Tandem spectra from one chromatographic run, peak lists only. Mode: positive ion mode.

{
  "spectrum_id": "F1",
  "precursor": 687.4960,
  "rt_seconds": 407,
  "m_z": [81.026, 101.092, 108.083, 115.109, 116.112, 117.087, 118.089, 139.070, 159.136, 173.151, 174.148, 175.130, 176.133, 185.131, 204.153, 214.156, 231.194, 233.173, 243.177, 249.221, 255.159, 272.198, 289.239, 290.235, 291.228, 301.220, 301.717, 311.221, 330.239, 330.738, 349.252, 387.272, 429.287, 544.391, 602.427, 685.426],
  "height": [40, 21, 11, 77, 10, 70, 10, 13, 7, 100, 17, 24, 11, 81, 13, 94, 47, 24, 75, 7, 8, 49, 13, 11, 7, 26, 23, 9, 9, 10, 10, 9, 16, 8, 8, 24]
}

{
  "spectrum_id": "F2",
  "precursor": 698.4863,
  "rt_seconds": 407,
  "m_z": [81.027, 115.102, 117.084, 173.153, 214.155, 222.162, 231.192, 236.161, 243.175, 272.195, 337.102, 371.228, 406.063, 427.279, 427.305, 523.678, 525.125, 674.959, 678.962, 687.530, 688.005, 689.951, 695.605, 696.007, 696.511, 696.575, 698.487],
  "height": [2, 2, 1, 3, 1, 1, 1, 1, 4, 2, 1, 1, 1, 1, 1, 2, 1, 1, 1, 1, 1, 1, 2, 5, 6, 1, 100]
}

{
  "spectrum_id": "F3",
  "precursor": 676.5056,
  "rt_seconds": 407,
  "m_z": [101.091, 115.108, 117.088, 173.150, 175.129, 203.163, 231.192, 233.175, 291.219, 337.105, 338.110, 365.136, 366.138],
  "height": [5, 18, 18, 14, 16, 3, 5, 10, 7, 44, 4, 100, 12]
}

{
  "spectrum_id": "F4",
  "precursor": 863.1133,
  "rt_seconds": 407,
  "m_z": [81.027, 87.039, 101.090, 115.071, 117.088, 157.120, 175.131, 186.122, 204.154, 206.136, 215.144, 233.173, 235.159, 244.165, 273.188, 302.209, 331.230, 360.250, 371.241, 389.251, 390.266, 445.274, 447.294, 448.299, 505.337, 563.381, 619.407, 621.425, 677.449, 679.452, 680.467, 737.491, 738.511, 795.546, 853.576, 859.076],
  "height": [28, 20, 37, 23, 84, 25, 66, 100, 22, 44, 84, 23, 46, 93, 90, 65, 42, 39, 23, 70, 21, 21, 92, 40, 80, 78, 29, 59, 20, 59, 21, 32, 30, 42, 26, 33]
}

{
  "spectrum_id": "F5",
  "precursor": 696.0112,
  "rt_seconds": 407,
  "m_z": [81.029, 100.085, 109.088, 115.109, 157.102, 165.123, 173.152, 185.131, 213.040, 214.155, 227.198, 231.187, 243.177, 301.721, 337.105, 365.138, 406.265, 409.278, 467.309, 499.007, 535.467, 560.098, 570.020, 585.369, 669.450, 675.600, 679.457, 680.457, 693.544, 693.615, 696.010],
  "height": [31, 35, 32, 43, 29, 29, 100, 31, 33, 60, 35, 29, 30, 44, 62, 28, 32, 31, 28, 29, 36, 34, 44, 29, 27, 30, 34, 37, 36, 62, 50]
}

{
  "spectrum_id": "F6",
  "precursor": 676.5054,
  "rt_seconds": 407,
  "m_z": [99.076, 115.108, 117.087, 173.150, 174.139, 175.131, 233.176, 291.219, 337.105, 338.107, 349.256, 365.137, 366.136],
  "height": [5, 17, 29, 16, 4, 15, 7, 4, 58, 4, 5, 100, 12]
}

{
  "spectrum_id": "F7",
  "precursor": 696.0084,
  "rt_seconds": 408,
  "m_z": [81.027, 95.079, 115.104, 117.086, 173.152, 185.132, 214.148, 228.815, 244.158, 265.095, 267.159, 272.192, 272.971, 299.172, 306.206, 330.242, 337.103, 352.225, 381.256, 389.258, 407.299, 409.263, 438.277, 448.295, 462.332, 510.895, 514.857, 542.367, 564.402, 578.183, 675.669, 687.488, 692.606, 693.619, 694.491, 696.010],
  "height": [17, 11, 20, 14, 100, 23, 31, 15, 13, 11, 13, 19, 15, 14, 11, 25, 13, 13, 11, 12, 14, 17, 15, 17, 13, 12, 12, 13, 11, 11, 13, 19, 11, 19, 15, 59]
}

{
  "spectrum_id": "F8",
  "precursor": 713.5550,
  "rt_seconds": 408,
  "m_z": [115.108, 151.069, 166.122, 170.988, 173.153, 176.065, 182.007, 185.133, 203.164, 214.157, 220.135, 231.196, 241.068, 252.140, 283.118, 301.221, 307.263, 319.678, 330.090, 356.873, 366.142, 383.382, 398.780, 425.167, 427.311, 481.410, 648.452, 664.073, 669.016, 699.495, 709.539, 710.521, 711.137, 711.473, 711.547, 713.556],
  "height": [12, 3, 4, 4, 9, 4, 4, 4, 6, 4, 4, 3, 3, 4, 6, 4, 4, 4, 4, 3, 4, 3, 4, 5, 4, 4, 3, 4, 3, 3, 4, 6, 5, 14, 5, 100]
}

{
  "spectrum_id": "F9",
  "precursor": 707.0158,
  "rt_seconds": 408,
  "m_z": [99.076, 101.092, 117.088, 141.097, 157.100, 173.153, 175.132, 227.199, 253.193, 255.215, 261.186, 283.133, 284.074, 284.267, 294.139, 302.071, 357.207, 365.137, 366.134, 367.140, 407.293, 415.226, 553.337, 581.223, 641.023, 641.526, 704.463, 704.717, 704.976, 705.461],
  "height": [3, 7, 7, 4, 3, 11, 5, 4, 5, 3, 6, 3, 3, 3, 4, 3, 3, 100, 26, 10, 3, 3, 3, 4, 5, 3, 6, 6, 4, 7]
}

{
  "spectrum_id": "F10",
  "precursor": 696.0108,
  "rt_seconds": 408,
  "m_z": [115.109, 137.106, 173.151, 175.143, 186.122, 214.155, 229.204, 233.174, 243.174, 250.087, 255.168, 264.274, 272.198, 301.237, 307.175, 323.261, 337.244, 359.254, 429.280, 458.318, 504.139, 554.886, 651.596, 654.989, 675.446, 675.711, 693.557, 693.615, 696.003],
  "height": [100, 60, 29, 35, 34, 100, 20, 32, 20, 28, 22, 19, 58, 32, 22, 24, 24, 31, 25, 18, 21, 22, 20, 22, 30, 18, 34, 35, 87]
}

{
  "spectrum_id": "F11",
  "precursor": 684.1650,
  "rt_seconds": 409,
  "m_z": [87.041, 97.064, 101.091, 115.108, 117.086, 159.139, 166.126, 173.153, 174.071, 175.128, 185.134, 192.127, 214.154, 231.194, 233.176, 243.176, 271.219, 272.198, 291.217, 301.218, 306.992, 308.240, 330.235, 337.109, 338.111, 365.140, 366.139, 367.141, 410.782, 428.304, 429.300, 445.315, 485.344, 663.021, 680.548, 681.566],
  "height": [17, 9, 10, 46, 60, 13, 9, 100, 9, 32, 62, 10, 89, 36, 13, 50, 9, 23, 11, 24, 10, 10, 10, 42, 29, 24, 41, 25, 9, 14, 13, 10, 19, 9, 17, 13]
}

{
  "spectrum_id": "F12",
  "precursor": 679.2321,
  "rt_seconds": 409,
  "m_z": [101.091, 115.107, 117.087, 173.153, 175.131, 233.171, 337.104, 338.108, 365.136, 366.141, 367.131],
  "height": [3, 9, 22, 6, 8, 5, 48, 8, 100, 32, 3]
}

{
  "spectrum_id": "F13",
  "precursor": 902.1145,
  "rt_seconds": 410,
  "m_z": [117.087, 123.077, 157.120, 215.143, 217.108, 255.155, 267.010, 268.114, 303.848, 411.223, 419.994, 431.086, 435.265, 444.789, 488.356, 505.821, 506.096, 522.281, 550.077, 563.361, 571.371, 579.250, 615.852, 616.458, 623.426, 628.358, 680.476, 789.060, 803.108, 821.631, 878.379, 890.596, 899.130, 899.643, 900.134, 902.117],
  "height": [12, 10, 14, 11, 9, 9, 11, 12, 11, 9, 9, 19, 12, 9, 9, 10, 9, 9, 9, 12, 11, 11, 9, 9, 10, 10, 9, 11, 11, 9, 9, 14, 21, 31, 9, 100]
}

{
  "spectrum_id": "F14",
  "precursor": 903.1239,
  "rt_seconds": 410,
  "m_z": [99.075, 101.096, 115.070, 175.108, 213.043, 244.169, 260.987, 269.254, 273.188, 281.167, 288.052, 311.236, 418.797, 435.272, 447.270, 458.775, 466.898, 476.224, 562.372, 713.478, 716.436, 737.475, 814.804, 830.528, 838.575, 860.070, 872.923, 899.505, 899.643, 900.136, 900.674, 900.828, 901.135, 901.164, 901.612, 903.125],
  "height": [5, 6, 7, 5, 5, 8, 5, 5, 7, 5, 6, 5, 6, 5, 6, 5, 7, 8, 5, 6, 7, 6, 6, 5, 7, 5, 6, 6, 23, 9, 10, 5, 5, 5, 64, 100]
}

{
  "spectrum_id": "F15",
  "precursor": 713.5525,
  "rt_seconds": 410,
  "m_z": [89.056, 113.065, 115.075, 115.105, 137.091, 173.148, 175.112, 180.998, 214.160, 233.175, 235.155, 239.078, 255.012, 267.158, 272.712, 298.106, 301.046, 317.893, 331.222, 366.141, 368.993, 369.266, 387.252, 390.262, 398.214, 399.050, 417.083, 441.254, 615.198, 680.075, 680.361, 683.345, 710.603, 711.563, 711.630, 713.551],
  "height": [4, 6, 4, 6, 4, 4, 8, 4, 6, 5, 5, 7, 6, 6, 4, 4, 5, 5, 4, 4, 4, 4, 5, 4, 4, 4, 4, 7, 4, 8, 4, 4, 11, 11, 9, 100]
}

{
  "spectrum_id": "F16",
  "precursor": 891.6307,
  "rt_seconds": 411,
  "m_z": [81.024, 99.075, 101.090, 117.088, 157.121, 167.051, 175.126, 186.121, 215.144, 223.067, 233.173, 244.163, 255.153, 272.178, 273.182, 291.208, 293.704, 301.203, 302.205, 330.224, 331.217, 355.072, 360.250, 373.081, 389.259, 445.118, 477.332, 563.383, 620.396, 677.453, 680.467, 796.553, 887.594, 888.101, 888.604, 889.612],
  "height": [16, 14, 22, 35, 35, 16, 27, 14, 28, 13, 24, 33, 17, 15, 20, 18, 18, 15, 29, 16, 17, 32, 23, 15, 28, 13, 15, 20, 14, 19, 20, 14, 69, 100, 55, 26]
}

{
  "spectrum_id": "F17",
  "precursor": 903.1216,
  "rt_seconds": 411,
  "m_z": [124.113, 175.127, 209.155, 227.169, 229.120, 236.085, 251.186, 258.007, 272.184, 287.184, 320.189, 330.730, 337.093, 340.232, 414.275, 505.354, 518.834, 534.867, 561.099, 612.405, 622.472, 739.691, 748.440, 790.751, 795.549, 846.888, 861.935, 886.271, 899.556, 899.612, 899.728, 900.146, 900.652, 901.154, 901.617, 903.123],
  "height": [3, 3, 4, 3, 3, 3, 3, 3, 3, 3, 4, 3, 3, 3, 3, 3, 3, 3, 3, 3, 3, 3, 4, 3, 5, 3, 4, 4, 3, 4, 3, 12, 12, 3, 46, 100]
}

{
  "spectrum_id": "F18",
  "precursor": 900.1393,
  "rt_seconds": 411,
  "m_z": [145.066, 157.107, 185.114, 195.154, 215.164, 222.084, 233.168, 244.161, 307.089, 315.253, 331.738, 341.304, 373.121, 399.284, 413.777, 424.132, 444.838, 471.261, 476.325, 508.071, 513.902, 567.309, 575.013, 622.408, 623.949, 730.246, 737.506, 794.525, 795.536, 853.581, 864.298, 874.029, 889.962, 895.234, 895.466, 898.572],
  "height": [41, 91, 100, 76, 56, 39, 46, 56, 39, 37, 48, 37, 37, 46, 44, 41, 74, 41, 41, 37, 37, 39, 37, 56, 46, 46, 78, 39, 37, 54, 52, 43, 50, 39, 59, 59]
}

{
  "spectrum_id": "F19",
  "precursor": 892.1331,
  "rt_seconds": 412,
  "m_z": [101.093, 115.069, 117.088, 157.118, 159.137, 175.131, 185.116, 186.124, 206.140, 233.168, 244.167, 272.179, 273.185, 274.193, 301.199, 302.210, 309.221, 331.230, 360.260, 387.234, 389.244, 389.271, 476.341, 505.333, 561.359, 563.375, 564.380, 621.414, 679.464, 738.495, 795.544, 887.602, 888.102, 888.606, 889.106, 889.656],
  "height": [24, 45, 23, 34, 24, 68, 26, 46, 26, 23, 48, 37, 56, 21, 36, 38, 21, 44, 31, 29, 23, 41, 31, 26, 20, 31, 24, 28, 38, 21, 30, 53, 100, 69, 27, 30]
}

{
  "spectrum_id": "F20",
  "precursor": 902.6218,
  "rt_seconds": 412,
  "m_z": [117.092, 124.120, 157.100, 175.131, 229.145, 231.163, 233.173, 243.158, 244.166, 269.012, 273.183, 289.146, 309.195, 310.111, 333.226, 337.197, 371.237, 399.389, 497.505, 541.386, 565.351, 576.764, 621.415, 661.450, 679.454, 778.094, 796.538, 830.996, 853.560, 872.900, 891.577, 899.128, 899.659, 900.144, 900.646, 902.621],
  "height": [3, 2, 2, 4, 3, 3, 2, 3, 5, 2, 2, 2, 2, 2, 2, 2, 2, 2, 2, 3, 2, 2, 4, 2, 2, 2, 4, 2, 2, 2, 2, 4, 3, 10, 10, 100]
}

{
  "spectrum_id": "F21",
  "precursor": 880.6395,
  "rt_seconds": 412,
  "m_z": [101.092, 108.081, 115.055, 115.073, 117.085, 135.097, 137.106, 157.124, 158.128, 159.137, 166.126, 175.130, 195.148, 200.121, 201.119, 204.150, 215.143, 217.106, 233.175, 235.161, 262.193, 287.180, 291.216, 320.239, 367.270, 407.297, 419.256, 425.312, 465.338, 505.338, 533.333, 590.937, 592.361, 605.556, 619.354, 649.419],
  "height": [30, 19, 10, 15, 28, 10, 40, 23, 16, 15, 22, 26, 12, 10, 11, 29, 15, 17, 100, 11, 38, 13, 24, 10, 18, 16, 10, 11, 14, 10, 20, 12, 11, 10, 12, 10]
}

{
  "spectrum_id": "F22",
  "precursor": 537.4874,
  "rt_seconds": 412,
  "m_z": [83.073, 111.113, 133.099, 157.994, 177.087, 179.147, 217.108, 262.261, 263.234, 264.269, 269.875, 282.282, 283.285, 299.301, 299.323, 311.342, 337.804, 363.783, 379.000, 381.801, 383.814, 416.816, 420.245, 426.805, 447.809, 453.787, 471.803, 489.803, 490.782, 490.815, 500.308, 507.817, 518.492, 519.435, 521.166, 537.490],
  "height": [8, 6, 6, 6, 8, 7, 12, 7, 6, 13, 6, 8, 6, 7, 6, 9, 5, 10, 5, 33, 7, 6, 8, 17, 7, 8, 17, 100, 9, 13, 7, 11, 13, 6, 6, 54]
}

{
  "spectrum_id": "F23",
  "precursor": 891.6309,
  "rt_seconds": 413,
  "m_z": [115.071, 117.085, 157.100, 157.121, 159.136, 175.131, 186.122, 215.145, 233.175, 235.159, 243.153, 244.168, 273.185, 273.695, 282.191, 291.218, 302.205, 331.228, 389.259, 389.771, 447.292, 503.321, 505.339, 561.358, 563.380, 564.383, 621.421, 677.453, 679.470, 737.500, 738.509, 795.542, 887.599, 888.098, 888.593, 889.105],
  "height": [11, 39, 12, 19, 10, 37, 48, 44, 26, 11, 9, 33, 52, 11, 9, 16, 32, 38, 11, 16, 20, 13, 23, 16, 10, 11, 24, 13, 25, 17, 11, 17, 56, 100, 40, 13]
}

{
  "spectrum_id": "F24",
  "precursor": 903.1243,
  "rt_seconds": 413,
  "m_z": [101.099, 117.090, 137.102, 157.101, 158.108, 187.985, 197.074, 234.037, 261.183, 331.211, 339.210, 365.140, 423.326, 454.293, 505.342, 507.309, 521.315, 563.386, 563.418, 680.487, 737.494, 767.040, 795.540, 851.232, 853.576, 899.175, 899.627, 899.659, 899.709, 900.156, 900.639, 900.814, 901.145, 901.496, 901.614, 903.123],
  "height": [3, 2, 2, 4, 2, 2, 2, 2, 2, 2, 2, 2, 2, 2, 2, 3, 2, 2, 2, 2, 4, 2, 3, 2, 2, 2, 3, 4, 3, 10, 9, 2, 8, 2, 29, 100]
}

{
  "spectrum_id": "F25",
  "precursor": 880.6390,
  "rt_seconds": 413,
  "m_z": [87.038, 99.075, 101.092, 108.080, 115.073, 117.087, 133.085, 137.104, 146.110, 157.121, 159.135, 166.125, 175.132, 195.149, 204.151, 205.160, 217.111, 229.141, 233.172, 262.195, 273.207, 291.219, 293.205, 320.238, 329.235, 349.259, 407.298, 425.318, 433.295, 483.361, 532.416, 541.383, 679.487, 715.512, 773.565, 878.534],
  "height": [16, 32, 20, 33, 21, 64, 13, 18, 11, 39, 32, 29, 86, 39, 43, 15, 17, 12, 67, 27, 29, 100, 17, 15, 12, 29, 16, 28, 15, 22, 13, 24, 11, 15, 18, 12]
}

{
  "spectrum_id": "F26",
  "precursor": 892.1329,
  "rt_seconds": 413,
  "m_z": [99.077, 101.093, 115.072, 117.087, 157.098, 157.118, 159.138, 175.130, 186.123, 206.137, 215.141, 233.174, 244.165, 272.176, 273.187, 291.207, 293.201, 302.208, 302.712, 331.224, 389.255, 418.291, 445.279, 447.290, 505.335, 561.363, 563.372, 621.421, 622.416, 677.443, 679.458, 737.504, 795.545, 796.547, 888.100, 888.602],
  "height": [75, 35, 48, 47, 37, 25, 22, 77, 76, 48, 44, 52, 79, 24, 79, 28, 36, 45, 22, 32, 21, 34, 22, 37, 63, 26, 31, 54, 24, 30, 57, 40, 56, 23, 89, 100]
}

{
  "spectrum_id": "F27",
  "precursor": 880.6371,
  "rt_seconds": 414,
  "m_z": [81.063, 87.039, 99.079, 101.091, 108.081, 115.073, 117.087, 137.104, 157.120, 159.135, 166.127, 175.132, 195.149, 204.156, 215.164, 217.105, 224.165, 233.174, 234.188, 262.193, 274.216, 291.215, 291.722, 320.238, 349.258, 378.280, 387.284, 407.303, 425.339, 483.349, 523.386, 541.408, 599.446, 657.479, 679.464, 715.515],
  "height": [13, 20, 10, 26, 41, 30, 55, 33, 17, 26, 15, 87, 19, 27, 17, 18, 17, 100, 12, 79, 10, 40, 22, 11, 36, 12, 15, 20, 16, 13, 12, 15, 11, 16, 14, 17]
}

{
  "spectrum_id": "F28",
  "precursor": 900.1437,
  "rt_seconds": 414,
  "m_z": [99.077, 117.087, 175.133, 186.125, 233.169, 244.162, 273.186, 291.232, 302.204, 360.252, 389.264, 436.804, 447.296, 448.315, 476.322, 505.328, 505.362, 563.385, 581.339, 621.422, 677.444, 679.463, 719.493, 730.710, 737.488, 794.514, 795.529, 852.247, 854.575, 869.753, 895.271, 895.401, 897.674, 900.142],
  "height": [33, 56, 44, 23, 43, 38, 60, 24, 48, 27, 24, 32, 24, 22, 21, 31, 41, 27, 21, 46, 21, 59, 31, 21, 26, 28, 30, 28, 24, 22, 21, 20, 28, 100]
}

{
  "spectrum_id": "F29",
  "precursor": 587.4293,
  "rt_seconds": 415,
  "m_z": [88.045, 99.075, 101.090, 108.082, 115.071, 117.086, 118.090, 133.077, 134.089, 137.106, 141.064, 157.127, 166.125, 173.109, 175.132, 195.067, 219.138, 221.116, 224.166, 233.173, 245.934, 269.146, 291.219, 298.198, 319.217, 367.267, 368.294, 425.304, 453.276, 483.351, 503.990, 523.300, 558.017, 560.803, 585.679, 587.424],
  "height": [8, 14, 25, 43, 47, 51, 22, 8, 9, 20, 7, 18, 39, 9, 100, 10, 8, 9, 9, 37, 8, 12, 27, 9, 8, 13, 8, 11, 8, 11, 10, 9, 28, 9, 8, 8]
}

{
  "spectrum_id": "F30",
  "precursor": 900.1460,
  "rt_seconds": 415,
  "m_z": [87.039, 101.096, 117.086, 121.018, 157.117, 186.120, 215.141, 215.165, 250.201, 280.216, 294.197, 313.202, 331.229, 337.102, 360.255, 371.237, 383.173, 418.294, 447.296, 471.990, 505.327, 548.463, 563.376, 621.424, 622.435, 723.020, 737.510, 773.637, 778.335, 795.558, 811.522, 853.580, 854.585, 893.252, 897.654, 900.148],
  "height": [23, 16, 23, 23, 24, 41, 26, 18, 16, 22, 17, 26, 17, 25, 25, 19, 16, 21, 25, 18, 29, 23, 21, 28, 36, 19, 24, 26, 18, 33, 20, 35, 28, 20, 27, 100]
}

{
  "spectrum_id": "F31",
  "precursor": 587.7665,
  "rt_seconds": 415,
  "m_z": [77.052, 87.039, 99.075, 101.089, 108.082, 115.074, 117.090, 137.087, 137.104, 157.120, 158.115, 159.135, 166.126, 175.132, 195.146, 197.115, 204.151, 229.023, 233.174, 291.222, 292.067, 309.239, 349.251, 354.983, 367.273, 407.301, 411.361, 425.311, 483.342, 484.354, 507.429, 541.877, 552.366, 558.021, 585.395, 586.050],
  "height": [7, 17, 32, 8, 100, 17, 39, 8, 18, 26, 12, 10, 12, 31, 14, 11, 18, 8, 12, 14, 7, 16, 10, 7, 13, 16, 15, 11, 7, 9, 12, 7, 10, 26, 9, 24]
}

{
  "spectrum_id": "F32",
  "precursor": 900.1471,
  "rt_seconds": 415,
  "m_z": [117.088, 145.102, 175.127, 177.109, 186.117, 233.174, 255.233, 273.191, 302.717, 365.137, 372.255, 387.239, 389.240, 399.178, 448.291, 545.422, 552.525, 563.370, 578.627, 621.422, 622.412, 679.458, 680.462, 737.510, 738.498, 763.866, 795.551, 796.553, 853.565, 891.639, 894.213, 897.672, 898.174, 900.143],
  "height": [13, 11, 20, 12, 25, 14, 16, 11, 12, 13, 12, 12, 25, 11, 11, 12, 13, 22, 11, 49, 11, 33, 15, 35, 21, 11, 20, 22, 13, 12, 11, 12, 14, 100]
}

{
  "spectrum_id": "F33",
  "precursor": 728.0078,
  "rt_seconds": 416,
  "m_z": [115.105, 163.147, 212.163, 214.154, 216.033, 223.079, 233.165, 236.202, 302.131, 339.327, 349.689, 361.269, 364.938, 365.132, 370.190, 383.209, 412.258, 471.256, 482.322, 511.553, 604.957, 612.411, 622.342, 662.480, 665.469, 685.425, 706.557, 706.653, 724.536, 725.028, 725.549, 725.583, 726.006, 726.161, 726.365, 728.012],
  "height": [4, 3, 5, 5, 3, 3, 3, 3, 3, 4, 5, 3, 3, 8, 5, 5, 3, 3, 3, 4, 3, 4, 4, 4, 4, 15, 4, 3, 3, 14, 18, 17, 6, 7, 4, 100]
}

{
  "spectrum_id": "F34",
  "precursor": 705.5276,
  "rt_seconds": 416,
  "m_z": [101.093, 115.073, 115.108, 117.088, 133.078, 133.097, 173.152, 175.130, 193.773, 202.095, 231.197, 233.105, 233.175, 234.179, 247.147, 261.044, 278.982, 283.257, 291.214, 309.286, 311.204, 337.105, 349.160, 349.249, 365.137, 366.141, 367.139, 389.232, 393.170, 407.306, 409.267, 446.809, 478.433, 583.880, 607.479, 705.521],
  "height": [5, 5, 12, 40, 4, 4, 15, 24, 4, 5, 4, 4, 7, 5, 4, 4, 3, 4, 3, 4, 3, 6, 4, 3, 100, 23, 11, 3, 3, 5, 3, 3, 3, 4, 3, 4]
}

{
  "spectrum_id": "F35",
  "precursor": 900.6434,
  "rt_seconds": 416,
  "m_z": [115.072, 157.103, 159.148, 175.133, 215.135, 233.165, 235.175, 239.241, 293.193, 302.714, 367.267, 390.248, 427.290, 447.295, 505.338, 506.339, 534.375, 563.381, 564.386, 619.407, 621.419, 622.433, 637.362, 650.585, 679.456, 737.512, 761.450, 795.549, 796.538, 807.236, 886.245, 893.155, 896.747, 898.741, 900.649],
  "height": [18, 26, 15, 26, 17, 17, 12, 13, 13, 15, 16, 14, 15, 26, 41, 22, 18, 13, 13, 12, 39, 20, 12, 12, 34, 35, 16, 13, 22, 13, 13, 15, 13, 14, 100]
}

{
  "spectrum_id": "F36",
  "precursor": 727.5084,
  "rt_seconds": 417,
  "m_z": [81.025, 118.088, 173.152, 185.131, 204.154, 213.925, 214.154, 232.175, 272.196, 309.282, 320.218, 330.242, 337.120, 366.136, 411.345, 424.078, 427.296, 567.859, 568.425, 580.902, 583.118, 608.393, 664.462, 665.460, 685.430, 686.446, 707.597, 725.028, 725.538, 725.579, 725.822, 727.507],
  "height": [2, 2, 2, 2, 2, 2, 3, 2, 2, 3, 2, 2, 2, 2, 2, 2, 2, 2, 2, 3, 2, 3, 3, 5, 3, 2, 2, 10, 15, 7, 2, 100]
}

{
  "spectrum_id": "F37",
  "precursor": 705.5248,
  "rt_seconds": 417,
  "m_z": [83.006, 101.093, 115.104, 117.087, 157.128, 173.152, 174.159, 175.132, 176.134, 227.200, 231.160, 233.174, 283.265, 330.130, 365.088, 365.139, 366.137, 367.146, 367.171, 368.136, 440.439, 593.548, 640.363, 657.476, 702.514],
  "height": [4, 5, 7, 29, 3, 22, 4, 18, 4, 7, 3, 5, 5, 4, 4, 100, 49, 4, 4, 3, 4, 4, 3, 4, 3]
}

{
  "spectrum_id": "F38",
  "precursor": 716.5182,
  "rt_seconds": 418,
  "m_z": [81.025, 108.079, 115.108, 117.090, 118.089, 159.138, 173.151, 174.156, 175.130, 176.131, 177.147, 185.132, 191.162, 214.154, 231.195, 232.192, 233.175, 235.168, 243.171, 267.157, 272.200, 272.699, 291.221, 301.215, 301.719, 301.740, 306.206, 330.242, 347.276, 360.263, 407.302, 429.295, 444.300, 713.369, 713.566, 714.594],
  "height": [23, 9, 47, 34, 18, 10, 100, 18, 12, 9, 10, 50, 10, 88, 23, 16, 27, 15, 38, 9, 38, 14, 16, 26, 12, 11, 8, 16, 18, 9, 9, 10, 9, 12, 11, 12]
}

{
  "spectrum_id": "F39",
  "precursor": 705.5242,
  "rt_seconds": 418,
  "m_z": [113.867, 115.108, 117.088, 157.122, 173.150, 175.134, 203.161, 213.002, 231.195, 233.175, 234.177, 291.213, 309.282, 365.136, 366.135, 367.143, 367.250, 407.302, 412.344, 416.239, 541.402, 703.570],
  "height": [4, 21, 32, 8, 18, 19, 4, 3, 11, 12, 4, 7, 4, 100, 19, 3, 5, 4, 3, 5, 3, 4]
}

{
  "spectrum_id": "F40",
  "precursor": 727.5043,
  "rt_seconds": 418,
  "m_z": [101.089, 129.063, 173.156, 187.090, 214.152, 231.103, 231.195, 236.166, 244.176, 255.164, 309.280, 330.236, 365.138, 411.365, 421.340, 445.057, 496.277, 507.139, 556.457, 583.308, 593.993, 635.280, 656.949, 663.461, 664.456, 685.443, 686.440, 687.423, 697.271, 706.920, 713.770, 725.026, 725.529, 725.586, 727.507],
  "height": [3, 2, 4, 2, 4, 2, 2, 3, 2, 2, 2, 2, 2, 2, 2, 2, 3, 2, 2, 2, 2, 2, 2, 3, 4, 5, 4, 2, 2, 3, 2, 7, 4, 7, 100]
}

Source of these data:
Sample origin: Homo sapiens
MS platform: maXis
Clinical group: healthy
Material: skin
Project: DrugMetabolism
MassIVE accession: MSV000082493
